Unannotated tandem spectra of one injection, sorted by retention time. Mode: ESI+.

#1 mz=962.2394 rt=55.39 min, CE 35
strong (>30%): 668.4373 788.9615 828.3055 854.2853 869.7177 907.5045 958.4324

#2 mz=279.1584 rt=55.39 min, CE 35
strong (>30%): 204.9875
medium (5-30%): 109.0886 149.1796 151.1792 167.0223 203.0765 233.1732 235.0589 243.1382 261.2160
weak (<5%): 110.9406 126.8553 137.0395 169.0057 195.1393 220.9817 237.2975

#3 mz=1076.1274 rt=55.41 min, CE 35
strong (>30%): 699.1289 849.4216 1047.7889

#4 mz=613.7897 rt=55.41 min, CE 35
strong (>30%): 595.4901 604.4322
medium (5-30%): 323.8793 328.9423 397.0212 453.1450 596.6619

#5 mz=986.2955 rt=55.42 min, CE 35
strong (>30%): 278.8829 771.7994 950.8518
medium (5-30%): 367.3214 577.1509 715.9681 943.5801 951.6564 969.1877 970.6331

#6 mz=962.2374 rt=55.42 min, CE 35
strong (>30%): 759.5695 848.6955 944.8893
medium (5-30%): 850.4423

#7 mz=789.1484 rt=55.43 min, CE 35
strong (>30%): 745.2394 752.6832 768.0402 770.8252

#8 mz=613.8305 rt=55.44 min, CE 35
strong (>30%): 265.0884 310.5881 357.9463 359.1649

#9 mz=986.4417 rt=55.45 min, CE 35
strong (>30%): 725.2368 827.0571 840.4546 850.6556 926.2266 970.9365
medium (5-30%): 512.1442 619.7190 754.4326 786.1180 829.9990 897.1257 898.8282 899.7474 922.4802 930.8853 934.3158 950.3477 958.5083 966.9893 970.2512 977.1766

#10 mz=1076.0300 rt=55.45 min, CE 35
strong (>30%): 714.1373 935.3835 1037.1119 1058.1924
medium (5-30%): 512.3586

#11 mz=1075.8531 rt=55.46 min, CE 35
strong (>30%): 507.3516 1017.1472

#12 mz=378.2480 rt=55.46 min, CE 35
strong (>30%): 329.0752 360.3113 361.2354
medium (5-30%): 116.9854 144.9412 205.0248 247.3095 269.0266 289.2769 311.1380 332.1447 336.8282 363.0917 368.7737 369.4563
weak (<5%): 282.9381

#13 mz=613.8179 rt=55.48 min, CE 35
strong (>30%): 455.0108
medium (5-30%): 596.0772

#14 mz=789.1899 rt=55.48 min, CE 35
strong (>30%): 325.6953 770.4492
medium (5-30%): 445.2861 526.2870 561.2810 645.4871 716.6990

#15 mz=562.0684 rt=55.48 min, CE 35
strong (>30%): 488.0836 523.2227 527.0884 541.8278 543.5140
medium (5-30%): 382.2087 409.9020 534.8187

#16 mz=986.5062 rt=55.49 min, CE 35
strong (>30%): 731.0937 743.6902 772.0287 825.6472 847.8655 954.4358
medium (5-30%): 398.1990 613.8695 800.8876 849.2898 921.7307 932.6273 964.8922 970.6858

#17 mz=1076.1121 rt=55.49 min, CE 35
strong (>30%): 606.7640 791.9995 917.8668
medium (5-30%): 467.6861 684.9242 826.4149 945.2958 957.3330 1034.1331

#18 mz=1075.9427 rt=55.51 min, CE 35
strong (>30%): 549.1663 725.1646
medium (5-30%): 380.1181 454.2047

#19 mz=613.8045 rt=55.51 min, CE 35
strong (>30%): 323.3087 567.4455 591.8562 598.5365
medium (5-30%): 358.3995 502.9951 522.8896 549.3211

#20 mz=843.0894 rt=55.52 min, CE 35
strong (>30%): 628.4452 807.0153 820.6533

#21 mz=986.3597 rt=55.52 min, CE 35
strong (>30%): 868.4849

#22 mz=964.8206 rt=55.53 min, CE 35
strong (>30%): 934.7406 935.8891 946.0323

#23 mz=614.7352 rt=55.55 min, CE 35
strong (>30%): 351.2402 595.8994 597.0926 597.9341
medium (5-30%): 323.1134 383.0000 385.2071 450.3732 456.9824 475.0614 484.4608 538.2469 572.5340 576.7468 581.5545

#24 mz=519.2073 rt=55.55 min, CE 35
strong (>30%): 500.8308 510.0268
medium (5-30%): 299.2125 473.7056

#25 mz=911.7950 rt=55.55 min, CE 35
strong (>30%): 609.0778 848.9341 891.9739
medium (5-30%): 774.0461 890.4604 895.4263

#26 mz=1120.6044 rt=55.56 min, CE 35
strong (>30%): 616.8682 980.9193 1034.5914
medium (5-30%): 386.1053 646.7604

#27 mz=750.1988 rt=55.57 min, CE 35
strong (>30%): 732.8174 738.7327
medium (5-30%): 324.7255 517.7902 616.2269 629.2282 653.8992 676.6353 678.8788 708.8668

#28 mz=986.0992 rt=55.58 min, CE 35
strong (>30%): 810.7687 941.1849 959.8979
medium (5-30%): 624.6436 929.2552

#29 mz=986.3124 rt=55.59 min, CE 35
strong (>30%): 965.6824
medium (5-30%): 625.2401 731.6683 797.5903 839.0358 850.3651 857.1936 875.8051 876.9982 900.7235 937.7837 973.8051
weak (<5%): 872.2056 955.1073

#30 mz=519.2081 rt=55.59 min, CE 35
strong (>30%): 473.1603 478.2067 501.7596 505.1733
medium (5-30%): 214.9700 237.0637 266.8779 317.0862 441.3685 492.6899

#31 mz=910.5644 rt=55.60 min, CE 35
strong (>30%): 303.6411

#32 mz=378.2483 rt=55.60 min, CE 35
strong (>30%): 144.8647 288.8560 306.0089 328.8031 360.3260 361.1096
medium (5-30%): 120.9423 122.9602 136.9162 214.1678 215.8686 217.0486 221.1279 291.2075 336.9274 341.3481 342.2982 348.6604

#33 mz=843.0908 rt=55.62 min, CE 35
strong (>30%): 701.7877 824.4128 828.9177
medium (5-30%): 453.0465 492.0106 746.2160 749.5739 825.4677

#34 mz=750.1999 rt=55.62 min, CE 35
strong (>30%): 647.4644 733.0671
medium (5-30%): 685.5211

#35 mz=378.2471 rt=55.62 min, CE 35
strong (>30%): 342.4126 360.2543 361.1011
medium (5-30%): 132.8424 144.9453 151.0967 216.8868 218.8946 227.2888 282.8055 289.0477 293.3646 314.6943 316.8372 328.9901 336.7355 343.0270 347.0196 355.7825
weak (<5%): 168.9270 248.9331 334.9596

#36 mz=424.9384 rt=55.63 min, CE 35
strong (>30%): 146.9671 227.1861 268.2802 381.3719 383.3156 404.6656 407.3669
medium (5-30%): 187.0119 327.3664 338.9172

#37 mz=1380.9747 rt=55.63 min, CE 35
strong (>30%): 1251.0112
medium (5-30%): 1303.5486

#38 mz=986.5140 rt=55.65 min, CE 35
strong (>30%): 937.1134 940.4158 957.2352 978.2959
medium (5-30%): 497.3732 508.3363 624.6649 633.9888 636.8354 725.5776 726.3505 749.5043 770.7488 808.7930 867.8059 922.7507 930.8199 941.4749 948.7620 967.8175 982.7145

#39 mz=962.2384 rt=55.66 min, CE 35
strong (>30%): 880.5750 908.5958
medium (5-30%): 364.3793 885.1531

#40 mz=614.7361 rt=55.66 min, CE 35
strong (>30%): 320.8112 368.2507 408.6711 586.0640

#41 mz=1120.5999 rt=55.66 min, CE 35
strong (>30%): 777.9429 969.2107 1059.1960

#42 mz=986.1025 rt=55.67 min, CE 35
strong (>30%): 672.9779 696.6410

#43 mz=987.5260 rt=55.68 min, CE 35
strong (>30%): 942.9569

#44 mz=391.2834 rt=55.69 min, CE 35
strong (>30%): 148.9807 167.0137 261.2326 279.0805 280.0310 356.2499 374.3126
medium (5-30%): 150.0193 150.9997 165.1251 168.0617 185.0542 190.9399 206.9889 265.3281 273.2824 329.3050 335.9737 343.0974 357.0251 360.8619 375.0500

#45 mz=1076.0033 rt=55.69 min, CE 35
strong (>30%): 837.6273 937.7267 1030.6018
medium (5-30%): 772.6862

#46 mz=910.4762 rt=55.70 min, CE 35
strong (>30%): 454.1836 692.2936 750.7148 761.3147 805.2704 852.7588 863.7681 864.6193 873.9534
medium (5-30%): 489.2983

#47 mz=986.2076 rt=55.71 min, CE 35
strong (>30%): 630.5210 639.3184 909.9735 940.0803

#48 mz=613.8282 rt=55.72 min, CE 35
strong (>30%): 271.1832 415.3017 470.0747 595.3608
medium (5-30%): 175.0271 288.3315 327.2100 356.3828 357.1301 424.9418 453.2336 455.4317 458.2409 475.0845 511.2211 539.0980 567.7991 592.9360

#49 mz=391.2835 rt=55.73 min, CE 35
strong (>30%): 149.0461
medium (5-30%): 150.0921 182.8354 210.9677 256.9117 261.9165 279.9424 334.3375 339.0836 347.9773 373.9980 375.2948
weak (<5%): 138.9534 166.9995 206.0509 222.7768 288.3089 356.2595 356.9576 365.4449

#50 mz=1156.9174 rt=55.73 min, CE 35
strong (>30%): 324.9698

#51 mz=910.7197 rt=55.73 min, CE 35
strong (>30%): 615.1121 767.7300 891.3295
medium (5-30%): 533.5651 792.1678 826.6381 869.0505 892.9459
weak (<5%): 868.4058

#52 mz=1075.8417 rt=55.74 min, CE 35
strong (>30%): 641.1396 962.6716 978.8870 1017.6501 1029.1237 1035.6466 1057.2916 1058.4492
medium (5-30%): 547.9763 898.9307 922.1606 990.1726 1026.2161

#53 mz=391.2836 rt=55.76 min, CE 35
strong (>30%): 148.9806 150.0918 260.9223 279.0311 279.9858 356.8968 374.1997 375.3798
medium (5-30%): 119.0358 122.9516 133.0855 165.1563 166.9672 167.9325 261.7342 275.1858 289.1245 293.2569 325.3668 334.1636 338.9770 342.9592

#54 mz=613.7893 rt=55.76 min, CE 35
strong (>30%): 309.3187 390.0829 485.5523 554.2094 571.9672 572.6949

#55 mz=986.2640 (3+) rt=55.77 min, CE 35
strong (>30%): 1983.2533 1999.9594
medium (5-30%): 1876.8383 1877.5491 1896.7040 1906.4177 1932.5349 1959.0177 1962.4073 1968.5956 1979.6876 1984.7709 1991.6199 1997.1824 1998.9108
weak (<5%): 1872.7181 1939.6239 1955.9069 1960.0833 1976.2670 1990.8523 1995.3102

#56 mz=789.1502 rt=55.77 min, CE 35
strong (>30%): 483.0561 733.3992 770.9632

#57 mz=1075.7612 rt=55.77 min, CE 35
strong (>30%): 1046.1796 1056.7997
medium (5-30%): 403.1732 440.9170 577.4014

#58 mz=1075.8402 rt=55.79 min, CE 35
strong (>30%): 843.1005 1010.9521

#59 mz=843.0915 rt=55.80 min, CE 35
strong (>30%): 698.5212 700.5627 717.3387 728.6845 752.9014 783.9791 806.3276 824.8754
medium (5-30%): 659.0385

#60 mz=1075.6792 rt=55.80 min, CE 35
strong (>30%): 482.5555 868.1447
medium (5-30%): 556.5804

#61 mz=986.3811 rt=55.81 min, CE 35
strong (>30%): 754.3787 885.1809 955.5237
medium (5-30%): 626.2253 898.8236 939.8972 966.5850 968.7749

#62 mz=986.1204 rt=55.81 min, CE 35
strong (>30%): 288.8094 754.8640 911.3419

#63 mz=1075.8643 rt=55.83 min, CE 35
strong (>30%): 731.0072 792.2636 1031.3505 1033.5410 1034.4055 1057.6448

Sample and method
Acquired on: LTQ-FT (Thermo Fisher Scientific)
This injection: blank or medium control
Dataset: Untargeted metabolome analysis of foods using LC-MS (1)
